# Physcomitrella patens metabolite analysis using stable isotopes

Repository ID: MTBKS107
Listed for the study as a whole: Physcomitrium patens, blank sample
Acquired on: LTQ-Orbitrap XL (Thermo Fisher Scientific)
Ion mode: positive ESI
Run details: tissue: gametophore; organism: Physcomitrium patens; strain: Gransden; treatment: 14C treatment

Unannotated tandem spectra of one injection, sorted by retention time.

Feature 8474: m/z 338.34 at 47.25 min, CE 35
picco 321.30: 999 / picco 303.34: 628 / picco 322.35: 210 / picco 304.32: 142 / picco 254.25: 75 / picco 240.28: 64 / picco 282.35: 63 / picco 177.19: 58 / picco 280.30: 58 / picco 268.37: 57

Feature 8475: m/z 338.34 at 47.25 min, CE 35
picco 322.33: 999 / picco 304.36: 619 / picco 280.24: 270 / picco 321.28: 238 / picco 303.55: 186 / picco 210.22: 112 / picco 269.23: 58 / picco 241.32: 46 / picco 252.35: 43 / picco 240.20: 42

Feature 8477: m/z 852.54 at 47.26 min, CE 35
picco 820.37: 999 / picco 548.41: 163 / picco 544.29: 97 / picco 833.48: 86 / picco 835.14: 69 / picco 834.25: 68 / picco 637.66: 57 / picco 526.37: 55 / picco 542.38: 38 / picco 793.31: 36

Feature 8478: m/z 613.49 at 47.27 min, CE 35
picco 595.43: 999 / picco 521.43: 414 / picco 503.47: 179 / picco 539.41: 123 / picco 529.40: 87 / picco 515.54: 78 / picco 337.32: 75 / picco 335.38: 61 / picco 557.48: 56 / picco 333.30: 53

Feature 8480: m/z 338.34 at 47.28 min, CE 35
picco 321.25: 999 / picco 303.34: 724 / picco 322.32: 230 / picco 304.33: 175 / picco 280.31: 94 / picco 240.22: 93 / picco 254.26: 77 / picco 149.21: 77 / picco 268.27: 66 / picco 226.09: 64

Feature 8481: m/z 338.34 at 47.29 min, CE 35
picco 322.34: 999 / picco 304.29: 841 / picco 280.33: 285 / picco 321.49: 168 / picco 210.31: 111 / picco 269.38: 70 / picco 241.28: 65 / picco 255.33: 53 / picco 227.27: 42 / picco 163.36: 42

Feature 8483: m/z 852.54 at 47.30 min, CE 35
picco 820.43: 999 / picco 548.32: 154 / picco 834.70: 68 / picco 544.38: 63 / picco 566.18: 50 / picco 526.40: 47 / picco 833.68: 41 / picco 281.10: 41 / picco 816.16: 35 / picco 766.42: 33

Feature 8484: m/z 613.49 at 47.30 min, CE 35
picco 595.43: 999 / picco 521.44: 441 / picco 503.49: 121 / picco 539.55: 105 / picco 529.45: 100 / picco 337.38: 82 / picco 335.25: 79 / picco 515.51: 70 / picco 577.51: 68 / picco 489.47: 58

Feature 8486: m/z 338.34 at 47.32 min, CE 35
picco 321.27: 999 / picco 303.32: 664 / picco 322.38: 234 / picco 304.39: 175 / picco 149.16: 77 / picco 254.23: 71 / picco 268.27: 69 / picco 282.35: 67 / picco 240.27: 66 / picco 226.25: 60

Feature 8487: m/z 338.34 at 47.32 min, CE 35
picco 322.29: 999 / picco 304.29: 780 / picco 321.33: 250 / picco 280.38: 243 / picco 303.35: 169 / picco 210.19: 129 / picco 241.32: 59 / picco 255.41: 47 / picco 227.33: 46 / picco 226.26: 44

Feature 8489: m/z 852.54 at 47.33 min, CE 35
picco 820.37: 999 / picco 548.48: 158 / picco 833.56: 134 / picco 834.46: 81 / picco 544.38: 75 / picco 816.33: 64 / picco 526.45: 52 / picco 566.73: 45 / picco 354.70: 40 / picco 573.55: 36

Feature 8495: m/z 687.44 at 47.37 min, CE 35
picco 548.40: 999 / picco 547.57: 735 / picco 546.60: 115 / picco 242.24: 39 / picco 260.26: 34 / picco 241.16: 26 / picco 259.21: 24 / picco 243.22: 24

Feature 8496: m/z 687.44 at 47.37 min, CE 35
picco 547.51: 999 / picco 546.59: 719 / picco 545.56: 107 / picco 242.19: 40 / picco 259.32: 39 / picco 241.18: 36 / picco 260.29: 36

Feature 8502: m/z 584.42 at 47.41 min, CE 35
picco 568.45: 999 / picco 567.70: 274 / picco 550.28: 168 / picco 494.54: 157 / picco 493.31: 117 / picco 222.14: 71 / picco 376.32: 70 / picco 530.20: 69 / picco 416.11: 66 / picco 528.53: 61

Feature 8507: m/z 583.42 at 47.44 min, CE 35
picco 567.50: 999 / picco 493.39: 197 / picco 566.67: 156 / picco 549.31: 150 / picco 492.48: 125 / picco 527.49: 59 / picco 570.33: 56 / picco 222.26: 56 / picco 376.38: 54 / picco 511.42: 52

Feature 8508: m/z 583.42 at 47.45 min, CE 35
picco 566.40: 999 / picco 492.47: 325 / picco 565.59: 301 / picco 548.34: 166 / picco 526.33: 93 / picco 484.51: 87 / picco 221.18: 87 / picco 491.50: 75 / picco 504.20: 71 / picco 225.20: 69

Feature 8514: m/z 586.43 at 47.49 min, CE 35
picco 568.29: 999 / picco 550.36: 183 / picco 493.44: 98 / picco 494.32: 72 / picco 378.35: 49 / picco 528.49: 48 / picco 530.29: 43 / picco 223.27: 39 / picco 387.29: 38 / picco 417.28: 37

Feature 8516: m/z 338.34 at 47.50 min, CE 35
picco 321.30: 999 / picco 303.37: 727 / picco 322.37: 228 / picco 304.32: 161 / picco 268.36: 75 / picco 240.31: 71 / picco 226.27: 67 / picco 254.32: 65 / picco 149.26: 62 / picco 212.23: 58

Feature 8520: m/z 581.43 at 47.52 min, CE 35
picco 565.39: 999 / picco 491.55: 128 / picco 547.35: 119 / picco 221.14: 79 / picco 415.53: 63 / picco 490.88: 58 / picco 527.36: 57 / picco 375.39: 47 / picco 409.37: 46 / picco 503.37: 46

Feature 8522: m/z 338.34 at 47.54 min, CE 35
picco 321.26: 999 / picco 303.32: 698 / picco 322.38: 224 / picco 304.29: 161 / picco 212.18: 78 / picco 280.33: 76 / picco 226.21: 76 / picco 240.26: 71 / picco 254.26: 71 / picco 268.29: 69

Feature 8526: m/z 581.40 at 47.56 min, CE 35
picco 565.39: 999 / picco 491.50: 195 / picco 547.36: 148 / picco 415.51: 58 / picco 509.45: 55 / picco 331.26: 52 / picco 527.59: 51 / picco 221.07: 50 / picco 407.55: 49 / picco 375.24: 49

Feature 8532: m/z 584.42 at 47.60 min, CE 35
picco 566.43: 999 / picco 492.52: 127 / picco 565.69: 123 / picco 548.40: 107 / picco 491.69: 86 / picco 527.78: 62 / picco 416.46: 48 / picco 358.30: 42 / picco 510.26: 40 / picco 376.34: 40

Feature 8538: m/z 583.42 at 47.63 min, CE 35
picco 565.40: 999 / picco 491.41: 188 / picco 509.35: 83 / picco 547.40: 74 / picco 221.18: 73 / picco 375.33: 69 / picco 275.30: 45 / picco 525.20: 43 / picco 372.08: 42 / picco 566.24: 41

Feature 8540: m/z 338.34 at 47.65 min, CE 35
picco 321.25: 999 / picco 303.27: 721 / picco 322.26: 230 / picco 304.47: 169 / picco 268.26: 70 / picco 226.21: 68 / picco 198.26: 65 / picco 254.21: 64 / picco 280.25: 64 / picco 240.22: 64

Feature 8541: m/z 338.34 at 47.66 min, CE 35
picco 322.31: 999 / picco 304.33: 742 / picco 280.24: 287 / picco 321.51: 180 / picco 210.18: 122 / picco 269.34: 61 / picco 303.27: 52 / picco 255.26: 45 / picco 283.28: 40 / picco 227.32: 38

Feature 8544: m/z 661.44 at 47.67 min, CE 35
picco 466.34: 999 / picco 610.38: 750 / picco 465.36: 636 / picco 645.39: 420 / picco 607.29: 313 / picco 464.43: 230 / picco 627.61: 164 / picco 571.51: 132 / picco 609.70: 117 / picco 311.41: 113

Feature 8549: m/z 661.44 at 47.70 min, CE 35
picco 466.35: 999 / picco 610.42: 860 / picco 465.35: 840 / picco 645.35: 514 / picco 464.42: 270 / picco 607.15: 218 / picco 501.30: 191 / picco 571.54: 176 / picco 609.62: 132 / picco 311.24: 127

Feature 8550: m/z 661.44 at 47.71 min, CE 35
picco 465.47: 999 / picco 609.48: 601 / picco 464.39: 542 / picco 644.44: 176 / picco 627.29: 100 / picco 463.18: 95 / picco 521.28: 85 / picco 229.31: 82 / picco 310.28: 76 / picco 643.78: 73

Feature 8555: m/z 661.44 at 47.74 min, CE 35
picco 466.34: 999 / picco 465.41: 648 / picco 645.47: 643 / picco 610.47: 567 / picco 571.46: 406 / picco 501.31: 323 / picco 607.33: 289 / picco 628.34: 175 / picco 464.31: 154 / picco 627.30: 147

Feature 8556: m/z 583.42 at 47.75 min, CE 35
picco 565.33: 999 / picco 491.44: 285 / picco 221.13: 97 / picco 547.28: 96 / picco 375.35: 90 / picco 403.43: 75 / picco 509.40: 73 / picco 527.46: 62 / picco 237.21: 56 / picco 369.01: 46

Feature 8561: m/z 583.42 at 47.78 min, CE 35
picco 565.27: 999 / picco 491.43: 405 / picco 368.34: 167 / picco 547.38: 114 / picco 221.27: 112 / picco 527.10: 97 / picco 357.32: 82 / picco 371.48: 70 / picco 299.39: 68 / picco 375.31: 62

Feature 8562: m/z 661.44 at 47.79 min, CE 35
picco 645.45: 999 / picco 466.47: 572 / picco 465.38: 507 / picco 610.32: 487 / picco 501.52: 446 / picco 571.45: 434 / picco 607.35: 325 / picco 553.42: 163 / picco 627.27: 131 / picco 483.29: 111

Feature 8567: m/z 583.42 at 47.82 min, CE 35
picco 565.37: 999 / picco 368.40: 539 / picco 491.24: 365 / picco 369.42: 260 / picco 385.42: 111 / picco 547.37: 110 / picco 221.27: 100 / picco 409.34: 78 / picco 375.28: 76 / picco 423.42: 72

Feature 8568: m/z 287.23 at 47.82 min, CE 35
picco 200.17: 999 / picco 132.10: 923 / picco 269.17: 758 / picco 86.00: 725 / picco 241.19: 688 / picco 182.20: 598 / picco 130.14: 290 / picco 228.26: 284 / picco 213.23: 192 / picco 144.09: 190

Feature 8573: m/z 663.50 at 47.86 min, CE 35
picco 645.50: 999 / picco 571.49: 534 / picco 607.41: 375 / picco 466.41: 302 / picco 553.42: 282 / picco 501.42: 267 / picco 610.28: 205 / picco 285.27: 198 / picco 589.46: 178 / picco 465.34: 169

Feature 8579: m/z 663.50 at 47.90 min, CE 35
picco 645.42: 999 / picco 571.50: 505 / picco 522.44: 191 / picco 553.56: 188 / picco 607.45: 166 / picco 501.29: 158 / picco 466.29: 115 / picco 361.28: 110 / picco 627.47: 89 / picco 267.37: 88

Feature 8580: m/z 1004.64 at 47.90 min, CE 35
picco 986.05: 999 / picco 663.37: 942 / picco 361.19: 616 / picco 682.46: 454 / picco 818.74: 330 / picco 646.54: 314 / picco 786.44: 286 / picco 381.64: 256 / picco 807.16: 245 / picco 466.72: 244

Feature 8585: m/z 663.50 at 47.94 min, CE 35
picco 645.47: 999 / picco 571.53: 531 / picco 522.42: 348 / picco 607.37: 180 / picco 553.30: 180 / picco 589.39: 152 / picco 285.28: 114 / picco 361.39: 113 / picco 267.33: 104 / picco 359.35: 98

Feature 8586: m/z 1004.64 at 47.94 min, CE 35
picco 663.28: 999 / picco 725.36: 366 / picco 497.15: 353 / picco 359.26: 305 / picco 662.51: 272 / picco 419.67: 236 / picco 972.76: 223 / picco 892.25: 219 / picco 890.33: 209 / picco 1004.37: 187

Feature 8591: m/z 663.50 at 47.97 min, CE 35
picco 645.38: 999 / picco 571.41: 506 / picco 522.45: 470 / picco 553.53: 255 / picco 607.37: 170 / picco 521.55: 158 / picco 579.42: 142 / picco 589.44: 132 / picco 359.36: 124 / picco 361.41: 112

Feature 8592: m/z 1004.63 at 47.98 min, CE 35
picco 663.39: 999 / picco 986.17: 852 / picco 789.52: 610 / picco 971.92: 586 / picco 742.42: 585 / picco 533.54: 562 / picco 310.86: 425 / picco 660.60: 357 / picco 621.48: 351 / picco 972.84: 339

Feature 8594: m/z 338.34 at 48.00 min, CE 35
picco 321.25: 999 / picco 303.31: 672 / picco 280.26: 233 / picco 322.33: 214 / picco 304.37: 152 / picco 210.21: 85 / picco 212.18: 71 / picco 254.36: 69 / picco 268.37: 65 / picco 226.25: 64

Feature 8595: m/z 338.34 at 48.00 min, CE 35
picco 322.30: 999 / picco 280.20: 990 / picco 304.36: 717 / picco 210.20: 442 / picco 321.39: 366 / picco 303.40: 207 / picco 252.30: 135 / picco 283.38: 76 / picco 255.32: 58 / picco 269.20: 53

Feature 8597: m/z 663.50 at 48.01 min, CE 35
picco 645.55: 999 / picco 571.45: 486 / picco 522.39: 435 / picco 553.53: 196 / picco 521.53: 151 / picco 607.41: 146 / picco 359.32: 117 / picco 589.54: 110 / picco 361.38: 104 / picco 285.35: 76

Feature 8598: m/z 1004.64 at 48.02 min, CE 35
picco 663.50: 999 / picco 892.30: 210 / picco 503.70: 203 / picco 932.01: 180 / picco 806.59: 167 / picco 841.50: 165 / picco 863.28: 148 / picco 677.29: 144 / picco 553.34: 143 / picco 370.68: 139

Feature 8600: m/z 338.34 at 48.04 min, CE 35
picco 321.26: 999 / picco 303.32: 692 / picco 280.28: 295 / picco 322.30: 205 / picco 304.35: 149 / picco 210.21: 148 / picco 149.19: 86 / picco 240.25: 84 / picco 268.23: 77 / picco 212.19: 73

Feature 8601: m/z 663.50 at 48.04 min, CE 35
picco 645.41: 999 / picco 571.48: 477 / picco 522.42: 417 / picco 553.53: 165 / picco 607.38: 162 / picco 521.49: 149 / picco 589.44: 134 / picco 361.33: 132 / picco 359.36: 117 / picco 283.27: 91

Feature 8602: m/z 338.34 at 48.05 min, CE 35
picco 280.29: 999 / picco 322.29: 784 / picco 321.28: 644 / picco 304.31: 569 / picco 210.16: 408 / picco 303.30: 359 / picco 252.43: 107 / picco 283.35: 78 / picco 198.25: 58 / picco 149.16: 57

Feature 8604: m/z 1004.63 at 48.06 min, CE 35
picco 985.93: 999 / picco 685.10: 657 / picco 663.56: 623 / picco 361.46: 504 / picco 469.60: 468 / picco 497.76: 462 / picco 968.18: 458 / picco 782.07: 404 / picco 806.99: 390 / picco 986.62: 336

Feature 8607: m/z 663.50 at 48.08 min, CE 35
picco 645.46: 999 / picco 571.58: 482 / picco 522.44: 288 / picco 553.51: 200 / picco 607.36: 194 / picco 589.48: 152 / picco 361.41: 133 / picco 579.37: 122 / picco 285.25: 119 / picco 359.39: 111

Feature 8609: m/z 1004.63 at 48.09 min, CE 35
picco 663.47: 999 / picco 986.14: 474 / picco 359.20: 465 / picco 841.61: 321 / picco 496.40: 230 / picco 624.53: 219 / picco 807.20: 217 / picco 789.92: 217 / picco 645.50: 189 / picco 571.45: 184

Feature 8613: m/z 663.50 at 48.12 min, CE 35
picco 645.45: 999 / picco 571.54: 596 / picco 553.39: 211 / picco 589.46: 209 / picco 522.45: 197 / picco 361.33: 190 / picco 607.35: 186 / picco 359.38: 134 / picco 267.25: 120 / picco 285.19: 110

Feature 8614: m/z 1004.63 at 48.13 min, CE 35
picco 663.62: 999 / picco 496.78: 547 / picco 359.37: 538 / picco 680.38: 329 / picco 838.31: 283 / picco 513.60: 281 / picco 967.95: 260 / picco 361.02: 258 / picco 689.43: 256 / picco 361.79: 248

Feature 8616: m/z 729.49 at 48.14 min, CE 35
picco 713.58: 999 / picco 545.19: 696 / picco 712.46: 663 / picco 589.15: 379 / picco 686.85: 299 / picco 364.32: 262 / picco 534.54: 256 / picco 695.52: 250 / picco 605.72: 231 / picco 672.70: 222

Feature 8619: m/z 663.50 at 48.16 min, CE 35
picco 645.60: 999 / picco 571.42: 701 / picco 553.38: 250 / picco 644.99: 248 / picco 589.36: 189 / picco 359.33: 155 / picco 361.28: 145 / picco 285.22: 137 / picco 607.45: 115 / picco 627.48: 96

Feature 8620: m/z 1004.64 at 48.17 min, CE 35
picco 663.21: 999 / picco 359.30: 620 / picco 986.69: 547 / picco 910.53: 427 / picco 692.26: 425 / picco 748.36: 296 / picco 734.66: 294 / picco 892.69: 287 / picco 743.51: 280 / picco 892.07: 279

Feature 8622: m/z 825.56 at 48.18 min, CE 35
picco 663.60: 999 / picco 807.56: 435 / picco 789.34: 262 / picco 806.96: 230 / picco 771.62: 177 / picco 513.41: 80 / picco 553.77: 74 / picco 339.51: 64 / picco 747.59: 59 / picco 684.58: 58

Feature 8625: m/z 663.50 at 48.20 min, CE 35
picco 645.42: 999 / picco 571.48: 530 / picco 553.49: 190 / picco 589.56: 138 / picco 361.31: 130 / picco 359.37: 117 / picco 607.32: 103 / picco 285.22: 103 / picco 579.48: 95 / picco 283.28: 76

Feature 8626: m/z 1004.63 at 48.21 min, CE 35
picco 663.48: 999 / picco 361.24: 811 / picco 496.53: 475 / picco 971.64: 405 / picco 986.75: 393 / picco 807.59: 383 / picco 725.90: 353 / picco 359.11: 346 / picco 972.67: 292 / picco 950.28: 286

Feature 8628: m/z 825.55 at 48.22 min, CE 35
picco 663.61: 999 / picco 807.25: 770 / picco 789.52: 341 / picco 771.45: 163 / picco 339.36: 115 / picco 661.53: 114 / picco 747.50: 106 / picco 515.56: 76 / picco 645.59: 75 / picco 705.52: 72
